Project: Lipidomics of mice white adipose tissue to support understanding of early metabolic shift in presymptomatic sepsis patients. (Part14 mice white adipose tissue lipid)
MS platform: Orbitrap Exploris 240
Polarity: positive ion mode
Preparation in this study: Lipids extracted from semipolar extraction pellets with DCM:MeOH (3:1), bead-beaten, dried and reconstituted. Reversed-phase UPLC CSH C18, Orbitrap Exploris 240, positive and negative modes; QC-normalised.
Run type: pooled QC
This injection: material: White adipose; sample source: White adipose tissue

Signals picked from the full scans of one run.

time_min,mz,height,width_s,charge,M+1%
10.69,724.532,9.3e5,5,-,-
10.70,929.251,1.0e6,7,-,-
10.70,795.574,8.3e5,6,1,61
10.70,955.282,7.7e5,4,-,-
10.71,818.279,1.8e6,27,-,-
10.71,1045.283,8.8e5,6,1,36
10.71,389.397,5.8e5,11,-,-
10.73,1044.293,1.3e6,10,-,-
10.73,1074.293,6.1e5,10,-,-
10.74,881.245,6.7e5,8,-,-
10.74,1007.165,6.1e5,9,-,-
10.75,1041.305,3.0e6,7,1,87
10.75,952.196,9.0e5,8,-,-
10.75,1011.252,7.6e5,8,-,-
10.75,1010.251,7.3e5,9,-,-
10.75,1005.166,6.5e5,8,-,-
10.76,1012.261,4.1e6,9,1,100
10.76,949.199,1.8e6,10,1,84
10.76,936.305,7.7e5,10,-,-
10.76,463.130,6.5e5,29,-,-
10.76,797.625,6.1e5,10,1,40
10.79,819.280,1.2e6,16,-,-
10.79,937.306,7.6e5,9,-,-
10.81,540.535,1.5e6,9,1,50
10.81,776.234,1.2e6,20,-,-
10.81,1006.171,5.8e5,9,-,-
10.84,224.128,1.0e6,146,-,-
10.88,1012.310,5.8e5,9,1,80
10.89,744.591,4.8e6,14,1,50
10.91,613.481,2.0e6,11,-,-
10.93,862.252,2.4e6,11,1,85
10.93,817.193,1.9e6,10,1,80
10.93,1041.332,1.6e6,20,-,-
10.93,629.454,8.6e5,12,-,-
10.93,1119.221,7.2e5,12,1,97
10.93,769.454,5.9e5,11,1,61
10.94,701.466,1.6e6,11,-,-
10.94,876.266,1.1e6,10,1,81
10.94,614.484,9.4e5,12,-,-
10.94,1118.221,6.4e5,14,-,-
10.94,914.214,6.0e5,10,1,49
10.95,608.525,6.6e6,10,1,42
10.95,1229.988,7.1e5,10,1,86
10.96,1043.332,9.5e5,17,-,-
10.96,678.549,8.5e5,9,1,55
10.98,1256.003,8.5e6,9,1,89
10.98,720.590,6.7e6,11,1,43
10.98,1104.171,3.6e6,12,-,-
10.98,690.603,2.0e6,11,1,50
10.98,1161.233,1.7e6,12,-,-
10.98,1163.231,1.4e6,11,-,-
10.99,337.274,3.9e6,8,1,26
10.99,910.217,2.7e6,10,1,83
10.99,837.620,1.5e6,10,1,39
10.99,648.556,9.0e5,12,1,55
10.99,894.188,5.8e5,25,-,-
11.00,660.556,2.6e6,8,1,45
11.01,1105.171,3.8e6,12,1,98
11.01,599.503,3.0e6,10,1,42
11.01,1040.329,1.7e6,20,-,-
11.01,852.250,1.4e6,57,-,-
11.01,722.596,9.4e5,10,-,-
11.01,1164.230,8.8e5,13,1,44
11.01,702.469,7.2e5,10,-,-
11.01,767.540,5.9e5,9,-,-
11.01,1258.184,5.7e5,30,-,-
11.02,774.601,8.2e6,11,1,48
11.02,1162.231,2.0e6,12,-,-
11.03,836.616,2.7e6,10,-,-
11.03,798.600,6.3e5,11,1,53
11.04,1100.266,8.0e6,23,1,103
11.04,1160.231,1.8e6,13,-,-
11.04,794.607,1.5e6,11,1,61
11.04,766.536,9.5e5,10,-,-
11.04,1106.260,6.4e5,24,-,-
11.06,1133.201,1.0e6,12,1,73
11.06,1132.201,8.6e5,11,-,-
11.07,878.245,7.0e6,10,1,79
11.07,752.559,5.1e6,12,1,55
11.08,801.162,8.8e5,8,1,74
11.08,630.510,6.2e5,10,1,59
11.13,776.560,3.5e6,12,1,50
11.13,1178.188,9.9e5,11,1,99
11.16,673.186,1.5e6,10,1,44
11.17,670.188,6.8e6,10,1,63
11.18,996.237,1.1e6,8,1,76
11.19,968.206,7.6e6,10,1,87
11.19,774.253,5.9e6,10,1,71
11.20,1024.269,9.2e5,9,1,102
11.20,1077.229,9.2e5,20,-,-
11.20,1066.134,8.1e5,20,-,-
11.20,720.294,7.0e5,10,1,62
11.24,1072.235,6.5e6,20,1,99
11.24,1086.250,2.2e6,23,1,100
11.25,1065.134,8.2e5,20,-,-
11.26,1067.132,8.0e5,22,1,66
11.30,746.605,2.6e6,23,1,54
11.31,800.617,1.8e6,16,-,-
11.32,1152.303,1.0e6,11,1,51
11.33,1148.306,2.3e6,10,1,101
11.36,824.617,8.0e5,14,-,-
11.37,801.620,8.9e5,15,1,28
11.39,851.252,1.7e6,59,-,-
11.40,853.250,7.6e5,52,-,-
11.41,1222.325,1.8e6,14,1,107
11.41,630.509,1.0e6,12,1,47
11.44,877.268,6.7e5,12,-,-
11.46,817.193,3.2e6,10,-,-
11.46,855.149,2.8e6,12,-,-
11.46,818.194,2.7e6,11,1,81
11.46,857.148,2.1e6,12,1,51
11.48,862.251,5.0e6,10,1,70
11.48,860.238,7.3e5,6,1,68
11.48,878.273,6.8e5,9,-,-
11.48,717.286,6.4e5,10,1,32
11.50,856.150,2.0e6,12,-,-
11.50,876.267,8.2e5,13,-,-
11.50,676.528,6.9e5,10,1,40
11.50,834.324,6.9e5,11,-,-
11.50,859.147,6.2e5,12,-,-
11.53,596.525,9.5e5,9,1,39
11.57,1058.256,3.2e6,12,-,-
11.57,1060.255,3.1e6,13,1,62
11.58,1114.319,6.5e5,11,1,91
11.60,880.244,6.4e5,11,1,52
11.61,1059.257,3.2e6,13,-,-
11.61,1086.293,7.8e5,7,1,97
11.62,754.575,5.8e5,13,1,48
11.63,878.247,8.3e5,13,1,86
11.65,1013.267,9.0e5,13,1,97
11.65,1040.295,6.6e5,12,-,-
11.66,796.622,8.1e5,15,-,-
11.66,1041.300,7.2e5,11,1,98
11.67,984.237,8.5e6,13,1,92
11.67,658.541,1.3e6,11,1,55
11.67,744.554,6.7e5,15,-,-
11.68,774.253,4.8e6,20,1,72
11.68,663.496,5.9e5,11,-,-
11.71,778.238,6.4e5,32,-,-
11.76,1100.266,4.9e6,16,1,108
11.76,1104.174,1.2e6,18,-,-
11.76,1160.233,7.5e5,13,1,96
11.78,665.512,7.5e5,11,-,-
11.79,660.556,2.0e6,11,1,46
11.79,1088.249,1.5e6,17,-,-
11.79,1105.173,1.3e6,18,1,107
11.79,1065.134,6.9e5,17,1,90
11.79,1090.247,6.7e5,18,1,49
11.80,1086.249,1.5e6,17,-,-
11.82,1148.306,1.2e6,12,1,100
11.82,1119.223,9.3e5,14,1,102
11.82,1118.222,8.2e5,15,-,-
11.83,702.544,7.3e6,12,1,43
11.83,1089.249,1.0e6,17,-,-
11.83,681.483,6.6e5,12,-,-
11.84,800.617,4.3e6,13,1,49
11.84,1087.250,1.5e6,18,-,-
11.84,1050.206,1.4e6,16,1,31
11.84,724.525,5.8e5,12,1,49
11.86,1067.132,6.4e5,18,1,66
11.87,770.569,1.0e6,12,-,-
11.88,1072.234,5.3e6,16,1,100
11.91,960.361,1.5e6,11,1,85
11.93,622.541,1.1e6,13,1,47
11.94,1162.290,1.3e6,9,1,104
11.94,1027.325,1.2e6,3,1,93
11.97,684.557,1.1e6,14,1,46
11.97,634.541,7.7e5,3,-,-
11.98,1134.255,2.8e6,12,1,99
11.99,1191.317,1.5e6,12,1,97
11.99,1190.316,1.2e6,13,-,-
12.02,838.633,1.7e6,14,-,-
12.04,1076.272,1.5e6,12,-,-
12.05,752.559,8.0e6,13,1,47
12.06,1132.330,1.2e6,12,1,105
12.07,1077.271,1.5e6,12,1,98
12.08,839.635,9.8e5,14,1,28
12.10,788.269,4.2e6,10,1,74
12.10,728.230,1.7e6,12,1,71
12.14,759.638,3.7e6,14,1,52
12.14,1040.297,2.9e6,13,1,102
12.14,785.653,9.4e5,13,1,49
12.14,1010.249,7.0e5,9,-,-
12.15,1015.267,5.5e6,12,1,59
12.15,1026.282,3.8e6,12,1,88
12.15,949.200,1.2e6,11,1,92
12.15,990.188,1.1e6,12,-,-
12.15,772.621,6.6e5,17,-,-
12.17,991.182,1.4e6,12,1,70
12.17,728.559,9.9e5,15,1,49
12.17,1011.250,8.2e5,12,-,-
12.17,989.184,7.1e5,9,-,-
12.19,1005.167,3.5e6,12,1,93
12.19,778.575,6.5e5,13,1,49
12.20,936.270,8.9e5,12,-,-
12.20,938.269,8.2e5,10,-,-
12.20,608.525,6.9e5,11,-,-
12.20,1018.266,6.4e5,9,-,-
12.21,712.289,6.9e5,11,1,66
12.22,912.237,2.8e6,12,-,-
